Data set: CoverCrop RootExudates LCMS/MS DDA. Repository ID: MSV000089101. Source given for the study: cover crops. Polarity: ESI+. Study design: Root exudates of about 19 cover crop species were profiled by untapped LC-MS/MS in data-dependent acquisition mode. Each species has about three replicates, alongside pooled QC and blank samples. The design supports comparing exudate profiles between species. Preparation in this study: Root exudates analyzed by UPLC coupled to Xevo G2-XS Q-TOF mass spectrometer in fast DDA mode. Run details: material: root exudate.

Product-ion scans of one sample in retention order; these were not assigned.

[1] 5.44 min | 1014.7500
'980.7755','594'
'961.0593','609'
'949.9261','641'
'930.9362','907'
'887.7410','609'
'771.4555','1000'
'759.1447','609'
'755.8732','562'
'744.1044','438'
'619.4102','469'

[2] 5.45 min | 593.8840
'522.3613','300'
'521.8696','482'
'521.3741','1000'
'521.3525','249'
'465.3288','272'
'464.8353','313'
'464.8188','249'
'408.2931','649'
'408.2819','298'
'114.0897','219'

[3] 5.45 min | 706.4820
'697.9844','961'
'697.4964','829'
'663.8038','506'
'639.4686','765'
'634.9573','1000'
'634.4896','790'
'634.4455','753'
'551.2250','747'
'529.9276','463'
'133.0858','531'

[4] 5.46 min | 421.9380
'405.2188','910'
'336.0693','631'
'326.2898','631'
'326.2793','667'
'321.1750','716'
'277.1790','558'
'193.1553','546'
'114.0961','794'
'114.0902','1000'
'100.1150','716'

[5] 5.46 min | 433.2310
'348.2478','493'
'327.9832','606'
'299.1699','915'
'292.7088','507'
'279.2070','535'
'219.0466','1000'
'209.1756','782'
'115.1007','563'
'114.0859','803'
'100.0765','648'

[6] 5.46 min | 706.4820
'702.3372','384'
'698.5071','538'
'697.9911','1000'
'640.9437','339'
'634.4548','783'
'588.4134','399'
'521.3726','776'
'175.0939','335'
'133.0871','559'
'89.0606','440'

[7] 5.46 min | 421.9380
'412.7834','339'
'405.1852','364'
'317.1898','686'
'232.1661','446'
'227.1837','611'
'216.1106','471'
'178.1208','380'
'162.1304','388'
'114.0938','1000'
'110.0649','388'

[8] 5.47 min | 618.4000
'613.0000','1000'
'537.1920','456'
'535.6411','711'
'519.1094','567'
'518.8642','344'
'498.8861','744'
'474.2983','389'
'411.1313','311'
'366.1163','289'
'295.1248','344'

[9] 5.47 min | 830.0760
'830.0776','1000'
'774.5346','55'
'737.5587','19'
'719.6876','17'
'707.8140','37'
'650.3923','22'
'629.2774','20'
'539.6700','22'
'503.3113','16'
'352.9857','16'

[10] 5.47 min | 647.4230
'637.4180','279'
'616.7480','303'
'604.9978','287'
'590.4266','385'
'560.7324','344'
'548.1345','271'
'471.3567','418'
'403.3084','418'
'386.2029','1000'
'258.9822','279'

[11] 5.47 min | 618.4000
'585.4321','388'
'566.7889','369'
'507.8972','612'
'426.8931','1000'
'403.2242','456'
'389.0446','369'
'384.2467','369'
'368.2991','359'
'287.0971','709'
'133.0887','495'

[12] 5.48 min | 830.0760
'830.0869','1000'
'830.0652','368'
'816.5891','47'
'807.4719','43'
'737.3354','46'
'715.7028','38'
'673.4363','40'
'666.1539','36'
'654.0844','43'
'423.0175','35'

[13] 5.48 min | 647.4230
'638.9293','423'
'631.3450','670'
'629.4499','906'
'621.8043','1000'
'546.8568','482'
'521.7519','365'
'443.3004','976'
'431.1838','365'
'187.1327','388'
'111.0493','517'

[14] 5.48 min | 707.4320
'689.4453','247'
'681.0707','272'
'632.9244','356'
'371.2339','188'
'327.2086','214'
'177.1160','182'
'177.1076','269'
'175.1074','163'
'133.0987','270'
'133.0864','1000'

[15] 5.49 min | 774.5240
'774.5296','1000'
'752.0610','13'
'745.8740','13'
'738.8445','24'
'728.1614','12'
'719.7037','19'
'714.7267','15'
'706.7406','14'
'669.3685','17'
'289.1482','26'

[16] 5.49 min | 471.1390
'403.3086','863'
'385.2077','608'
'336.7510','588'
'319.1666','1000'
'289.1700','647'
'277.0580','863'
'236.1060','686'
'233.1624','628'
'210.0711','628'
'202.1613','745'

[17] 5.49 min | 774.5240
'756.4366','588'
'756.2536','1000'
'750.9664','588'
'717.5127','726'
'687.9796','941'
'614.4448','1000'
'535.4641','667'
'405.2411','784'
'312.1907','569'
'261.1310','922'

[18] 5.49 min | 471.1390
'449.2703','879'
'378.1289','635'
'371.2133','399'
'354.1734','481'
'321.0292','692'
'302.1635','602'
'277.0731','1000'
'212.2158','545'
'209.1633','391'
'103.0813','375'

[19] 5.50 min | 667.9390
'646.9915','844'
'596.6565','571'
'595.9191','428'
'482.6893','753'
'422.1158','662'
'381.8452','415'
'379.7782','493'
'287.2281','779'
'228.0818','1000'
'109.0364','455'

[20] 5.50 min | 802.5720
'802.5772','1000'
'753.8174','21'
'735.4208','21'
'734.6940','21'
'708.3090','29'
'671.1933','27'
'669.6458','25'
'640.3065','25'
'547.0772','28'
'516.3327','20'

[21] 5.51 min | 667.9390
'636.5798','587'
'630.1177','603'
'588.4677','1000'
'533.2947','778'
'491.2315','524'
'454.3270','699'
'452.9110','524'
'297.2142','619'
'166.0939','556'
'114.0907','524'

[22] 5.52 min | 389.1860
'331.2087','990'
'282.2685','577'
'271.2052','1000'
'271.1890','515'
'218.0032','464'
'196.1758','413'
'182.1522','485'
'177.0710','701'
'164.1464','454'
'143.0826','454'

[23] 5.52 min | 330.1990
'249.1660','72'
'248.1672','247'
'210.1899','54'
'177.0894','35'
'139.0971','95'
'139.0777','91'
'138.0920','1000'
'110.0979','226'
'86.0956','36'
'83.0851','108'

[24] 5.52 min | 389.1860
'349.1622','500'
'343.6639','1000'
'331.2115','650'
'290.1791','488'
'278.1957','791'
'223.1501','523'
'196.1651','803'
'114.0946','844'
'114.0874','674'
'99.0869','919'

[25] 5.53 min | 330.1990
'248.1684','93'
'238.1767','63'
'225.0906','61'
'210.1993','74'
'140.0871','58'
'139.0700','57'
'138.0928','1000'
'111.0840','167'
'110.0988','261'
'100.1155','198'

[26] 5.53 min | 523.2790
'506.3055','545'
'505.3869','545'
'505.2884','1000'
'458.3311','572'
'375.2290','753'
'350.2391','507'
'301.9705','468'
'293.6811','494'
'240.1380','532'
'114.0994','585'

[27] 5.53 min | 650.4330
'650.4360','1000'
'641.9437','260'
'641.4370','437'
'584.8884','235'
'578.3991','299'
'577.9064','437'
'569.0575','182'
'521.3560','259'
'472.3272','235'
'464.8234','210'

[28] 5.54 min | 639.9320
'639.9385','1000'
'631.9534','116'
'630.9480','132'
'574.4105','169'
'568.4142','132'
'567.4273','246'
'561.2347','116'
'511.3744','138'
'341.2419','129'
'223.1490','188'

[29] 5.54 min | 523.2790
'514.6870','654'
'480.2211','763'
'470.7155','673'
'457.1964','1000'
'431.9530','945'
'395.7543','654'
'349.0844','654'
'143.1239','872'
'123.0811','945'
'114.0895','673'

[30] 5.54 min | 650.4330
'650.4363','1000'
'642.4406','175'
'641.9505','220'
'641.4370','280'
'578.9072','298'
'577.9025','263'
'532.3241','168'
'464.8443','344'
'408.8034','206'
'242.1337','213'
